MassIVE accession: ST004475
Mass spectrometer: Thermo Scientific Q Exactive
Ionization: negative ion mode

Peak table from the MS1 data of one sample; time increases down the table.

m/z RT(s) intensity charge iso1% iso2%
141.070 592 1.6e5 - - -
135.051 592 3.8e4 - - -
105.955 593 4.3e4 - - -
165.041 593 3.8e4 - - -
164.021 594 5.9e4 - - -
156.999 595 7.8e4 - - -
336.887 595 7.8e4 - - -
138.971 595 5.9e4 - - -
434.864 596 5.1e4 - - -
78.937 597 1.5e5 - - -
333.029 601 9.4e4 2 21 -
334.026 601 4.9e4 - - -
140.963 601 1.9e5 - - -
667.064 601 1.2e5 1 28 53
190.935 601 4.7e4 - - -
83.001 601 4.3e4 - - -
337.041 601 3.7e4 - - -
305.069 602 2.7e5 2 19 -
136.863 602 3.4e4 - - -
156.999 602 8.0e4 - - -
475.989 602 5.7e4 - - -
294.993 603 1.3e5 - - -
378.013 603 1.1e5 - - -
78.937 604 1.2e5 - - -
95.976 604 3.4e4 - - -
742.068 605 5.2e4 - - -
136.863 606 3.6e4 - - -
140.964 606 1.8e5 - - -
105.955 606 4.3e4 - - -
156.999 607 8.9e4 - - -
141.070 607 1.7e5 - - -
442.017 607 9.9e4 - - -
324.083 607 5.1e4 - - -
98.974 608 2.0e5 - - -
169.046 608 1.5e5 1 19 -
115.004 608 6.4e4 - - -
259.022 608 5.5e4 - - -
241.959 609 5.0e4 - - -
191.104 609 4.3e4 - - -
241.961 609 4.4e4 - - -
190.936 609 4.2e4 - - -
242.202 609 3.9e4 - - -
97.000 610 3.3e5 - - -
96.939 610 2.7e5 - - -
122.985 610 1.7e5 - - -
402.995 610 1.5e5 - - -
293.997 610 3.5e4 - - -
136.863 610 3.5e4 - - -
399.995 612 5.3e4 - - -
362.039 612 4.8e4 - - -
504.943 612 3.3e4 - - -
96.939 613 2.5e5 - - -
483.965 613 4.2e4 1 34 -
240.977 613 4.1e4 - - -
497.971 613 4.0e4 - - -
425.146 613 3.2e4 - - -
97.000 614 2.8e5 - - -
191.105 614 4.8e4 - - -
168.113 614 3.5e4 - - -
83.049 615 4.5e4 - - -
141.071 616 1.9e5 - - -
252.924 616 4.3e4 - - -
156.999 616 7.8e4 - - -
173.104 619 2.6e5 1 6 -
132.086 619 6.5e4 - - -
96.960 620 3.4e5 - - -
97.000 620 2.3e5 - - -
217.108 621 3.2e4 - - -
156.999 621 8.3e4 - - -
189.040 622 3.3e4 - - -
96.939 623 2.5e5 - - -
156.999 625 7.9e4 - - -
78.982 625 6.7e4 - - -
105.955 625 3.7e4 - - -
96.960 626 3.4e5 - - -
96.939 627 2.0e5 - - -
98.974 627 1.2e5 - - -
78.936 627 7.0e4 - - -
652.171 627 4.0e4 - - -
140.963 627 2.0e5 - - -
156.999 627 8.0e4 - - -
535.084 627 5.1e4 2 51 -
83.001 627 4.4e4 - - -
78.981 629 6.6e4 - - -
105.955 630 3.8e4 - - -
136.863 630 3.2e4 - - -
141.071 634 1.9e5 - - -
334.026 634 1.0e5 - - -
668.068 634 7.1e4 - - -
105.955 634 4.5e4 - - -
670.063 634 3.4e4 - - -
709.122 634 3.3e4 - - -
96.939 634 1.1e5 - - -
177.077 634 3.9e4 - - -
156.999 635 7.9e4 - - -
667.065 635 2.8e5 - - -
333.029 635 2.2e5 - - -
140.964 635 1.9e5 - - -
669.060 635 1.2e5 - - -
633.127 635 6.6e4 - - -
78.936 635 5.4e4 - - -
306.040 635 3.9e4 - - -
306.067 636 4.5e4 - - -
333.531 636 4.4e4 - - -
134.866 637 5.1e4 - - -
134.865 638 7.6e4 - - -
481.977 638 6.9e4 - - -
136.863 638 3.3e4 - - -
83.001 639 4.1e4 - - -
105.955 640 4.8e4 - - -
141.071 641 1.9e5 - - -
83.049 642 4.3e4 - - -
402.011 642 3.6e4 - - -
96.960 642 2.1e5 - - -
105.955 642 4.1e4 - - -
423.030 643 9.5e4 - - -
140.963 644 1.9e5 - - -
96.939 644 1.3e5 - - -
156.999 645 8.3e4 - - -
78.981 647 3.9e4 - - -
78.937 647 4.6e4 - - -
83.001 647 4.4e4 - - -
156.999 649 7.8e4 - - -
141.071 651 1.9e5 - - -
140.963 652 1.5e5 - - -
179.038 652 2.1e5 - - -
96.939 653 1.1e5 - - -
156.999 657 8.2e4 - - -
83.001 657 3.8e4 - - -
140.963 659 2.0e5 - - -
521.983 660 6.1e4 - - -
105.017 660 1.1e5 - - -
105.955 660 3.3e4 - - -
156.999 662 8.3e4 - - -
442.017 662 5.5e4 - - -
97.000 662 9.8e4 - - -
83.049 662 4.4e4 - - -
535.084 664 1.3e5 2 35 -
277.129 665 5.2e4 - - -
140.963 666 1.9e5 - - -
141.071 667 1.9e5 - - -
96.939 671 9.2e4 - - -
156.999 671 8.3e4 - - -
179.038 671 2.0e5 - - -
217.108 672 3.2e4 - - -
265.057 674 5.0e4 - - -
97.000 675 7.7e4 - - -
227.101 677 1.0e5 - - -
156.999 677 7.7e4 - - -
145.154 679 3.4e4 - - -
156.999 680 7.8e4 - - -
181.947 680 3.1e4 - - -
141.071 681 1.8e5 - - -
140.963 683 1.8e5 - - -
156.999 683 7.9e4 - - -
104.021 685 6.3e4 - - -
98.974 686 4.6e4 - - -
140.963 690 1.8e5 - - -
156.999 692 8.5e4 - - -
97.000 694 7.0e4 - - -
141.070 695 1.5e5 - - -
83.001 697 4.4e4 - - -
156.999 698 8.5e4 - - -
141.071 698 1.8e5 - - -
97.000 699 6.8e4 - - -
140.962 700 4.6e4 - - -
179.038 701 2.1e5 - - -
141.071 701 1.7e5 - - -
105.955 701 3.7e4 - - -
156.999 702 7.9e4 - - -
140.964 703 1.7e5 - - -
156.999 705 8.6e4 - - -
105.955 706 3.6e4 - - -
155.874 707 4.1e4 - - -
140.963 708 1.8e5 1 5 -
96.939 708 6.5e4 - - -
83.001 708 4.3e4 - - -
98.974 709 3.4e4 - - -
181.135 712 3.2e4 - - -
105.955 712 3.2e4 - - -
97.001 712 5.5e4 - - -
83.001 712 3.7e4 - - -
140.964 713 1.7e5 - - -
179.038 716 2.1e5 - - -
140.963 716 1.5e5 - - -
156.999 717 7.8e4 - - -
98.974 717 3.4e4 - - -
156.999 721 8.2e4 - - -
141.071 724 1.7e5 - - -
141.071 725 1.7e5 - - -
140.963 727 1.8e5 - - -
96.939 727 5.6e4 - - -
156.999 729 8.0e4 - - -
204.971 731 5.3e4 - - -
97.001 731 4.9e4 - - -
146.966 733 3.0e5 - - -
83.001 733 3.9e4 - - -
141.070 735 1.8e5 - - -
156.999 735 8.7e4 - - -
83.001 737 4.6e4 - - -
